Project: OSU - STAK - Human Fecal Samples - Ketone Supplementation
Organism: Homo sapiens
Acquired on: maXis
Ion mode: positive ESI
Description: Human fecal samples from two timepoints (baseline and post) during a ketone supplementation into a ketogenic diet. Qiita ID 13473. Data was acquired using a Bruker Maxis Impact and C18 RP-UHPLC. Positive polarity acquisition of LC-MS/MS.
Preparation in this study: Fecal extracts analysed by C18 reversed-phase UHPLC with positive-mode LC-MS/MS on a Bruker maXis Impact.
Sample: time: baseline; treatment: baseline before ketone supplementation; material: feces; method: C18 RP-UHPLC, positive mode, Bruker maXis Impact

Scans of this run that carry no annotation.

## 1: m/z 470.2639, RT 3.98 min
126.0915 8
156.0756 6
166.0857 8
180.1018 6
285.1581 5
344.1725 12
345.1800 100
346.1833 20
468.3057 8
470.2637 51

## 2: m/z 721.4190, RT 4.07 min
87.0461 23
89.0617 56
120.0799 19
133.0853 100
136.0750 18
155.0710 14
177.1109 37
215.1374 10
243.1228 11
287.1456 13
393.2076 12
472.2202 11
473.2115 14
718.3849 17

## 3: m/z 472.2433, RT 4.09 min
124.0755 5
168.0653 9
180.1010 100
181.1045 9
303.1695 18
345.1442 14
347.1591 18
469.3088 7

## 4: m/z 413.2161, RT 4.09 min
181.0115 46
182.0148 6
199.0258 10
209.0803 8
221.0787 11
235.0571 7
237.0751 100
238.0775 25
245.1263 6
255.0862 43
293.1342 5
311.1455 7
343.1608 8
411.1949 6

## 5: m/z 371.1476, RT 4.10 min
86.0991 9
120.0796 6
155.1013 5
167.0330 7
175.0380 7
179.0340 100
180.0376 6
197.0467 6
225.1064 6
233.0754 15
241.1212 7
251.0891 15
255.0822 6
311.1310 6

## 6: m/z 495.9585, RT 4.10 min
89.0613 13
120.0837 7
133.0860 10
180.0979 9
184.0720 87
195.0868 10
202.0816 10
259.0922 100
260.0940 20
277.0936 12
396.3270 11
441.1826 10
475.3628 7
494.2257 12

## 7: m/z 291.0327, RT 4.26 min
105.0689 5
108.0830 11
109.0631 10
117.0705 7
121.0999 6
139.1109 5
145.0624 7
146.0649 8
155.0565 8
158.9757 100
160.9742 33
162.0231 7
166.0862 25
168.1018 16

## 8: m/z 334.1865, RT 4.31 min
97.0664 7
105.0347 25
105.0728 5
111.0817 5
123.0812 4
149.0594 100
150.0636 11

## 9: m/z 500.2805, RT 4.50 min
157.1006 6
160.0748 7
166.0853 13
180.1015 10
195.0866 56
196.0985 8
209.0725 6
223.0938 6
269.1364 7
301.1493 9
311.1504 7
380.3304 74
381.3344 27
500.2788 100

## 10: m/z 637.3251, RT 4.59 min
168.0630 4
180.1007 100
181.1044 9
303.1695 42
304.1745 10
331.1656 6
337.1041 4
343.1646 15
344.1683 10
347.1591 39
348.1603 8
468.2471 6
512.2379 9

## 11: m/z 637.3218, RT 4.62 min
166.0863 8
180.1010 100
181.1031 11
303.1666 33
304.1721 11
323.1454 6
329.1451 7
331.1643 12
337.1109 6
343.1646 22
344.1691 11
347.1581 42
348.1617 12
468.2497 15

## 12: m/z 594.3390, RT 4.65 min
299.1382 29
300.1407 6
344.1710 5
466.2331 100
467.2366 39
468.2403 8
591.3177 24
592.3204 15

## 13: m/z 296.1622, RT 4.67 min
129.0700 13
160.9729 100
161.9758 9
162.9698 17

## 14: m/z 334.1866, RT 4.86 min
79.0572 4
81.0708 6
105.0338 22
106.0355 4
121.0995 5
123.0813 5
135.1186 6
149.0590 100
150.0635 20

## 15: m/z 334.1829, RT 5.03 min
105.0349 19
123.0811 6
149.0590 100
150.0611 16

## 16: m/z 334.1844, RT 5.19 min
81.0720 4
97.0685 6
99.0827 5
101.0598 7
105.0346 33
113.0588 7
121.0660 4
123.0825 6
149.0593 100
150.0626 7
165.0892 17
203.1060 7
332.2007 4

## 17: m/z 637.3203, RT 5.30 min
180.1011 20
195.0889 4
301.1511 6
337.1030 5
345.1433 100
346.1497 19

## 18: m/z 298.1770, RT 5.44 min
108.0816 27
120.0828 7
121.0886 14
124.0741 7
126.0916 18
131.0737 7
138.0910 13
150.0905 10
162.0901 9
166.0853 47
167.0895 8
168.1012 30
180.1014 100
181.1044 16

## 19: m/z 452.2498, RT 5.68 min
145.1007 7
309.2550 15
337.2552 8
355.2622 12
413.2656 100
414.2692 18

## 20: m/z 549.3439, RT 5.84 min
123.0801 5
124.0769 10
136.1117 55
164.0703 5
180.1008 100
181.1055 16
195.0937 5
259.1794 40
260.1846 8
299.1760 41
300.1821 21
303.1672 30
304.1772 4
424.2632 8

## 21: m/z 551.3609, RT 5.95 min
124.0754 9
136.1115 44
180.1011 100
181.1044 8
195.0885 4
259.1793 39
260.1815 6
299.1737 10
300.1807 11
303.1664 12
305.1852 5
424.2591 6
426.2769 13

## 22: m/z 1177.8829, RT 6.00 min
339.2671 5
357.2779 100
358.2811 28
375.2885 21
376.2919 5
785.5929 15
786.5964 8

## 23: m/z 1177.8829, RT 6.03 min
339.2672 5
357.2777 100
358.2811 26
375.2884 18
376.2918 5
785.5928 11
786.5970 6

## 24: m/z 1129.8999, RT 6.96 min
323.2727 4
341.2833 12
359.2935 100
360.2970 26

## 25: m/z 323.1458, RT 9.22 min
60.0496 30
86.0970 22
95.0864 16
97.0675 18
121.0624 18
137.0585 26
137.0972 23
209.0794 41
235.1287 23
251.1257 27
256.2600 22
284.2988 24
321.1337 18
323.1451 100

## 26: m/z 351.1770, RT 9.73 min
123.0425 49
123.0806 34
179.0685 39
181.0825 46
193.0826 27
209.0766 25
221.1135 24
223.0907 39
284.2919 92
291.1544 23
293.1336 36
349.1601 27
349.1974 100
351.1733 86

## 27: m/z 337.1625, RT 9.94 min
60.0495 54
83.0878 53
100.0758 54
109.1014 84
121.1015 51
123.0439 54
123.1170 51
137.0968 52
181.0854 53
209.0747 87
284.2967 66
335.1433 67
335.1887 70
337.1597 100

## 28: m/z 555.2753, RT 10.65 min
123.0416 71
137.0573 28
139.0753 22
179.0664 25
181.0835 37
195.0893 100
209.0757 23
211.0937 22
235.1295 21
237.1108 30
251.1229 29
255.1181 23
293.1332 23
295.1527 21

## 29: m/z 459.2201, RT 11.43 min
74.0995 21
121.0626 24
123.0412 100
137.0574 70
138.0642 20
181.0834 29
183.0616 52
195.0970 31
197.0773 42
223.0927 19
237.1066 21
255.1199 76
269.1324 28
329.1567 23

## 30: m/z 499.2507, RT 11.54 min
123.0419 100
137.0573 52
179.0675 24
179.1023 28
181.0828 78
193.0823 27
195.0967 27
197.0772 33
223.0940 34
237.1082 46
253.1047 23
255.1208 39
295.1487 35
309.1662 24
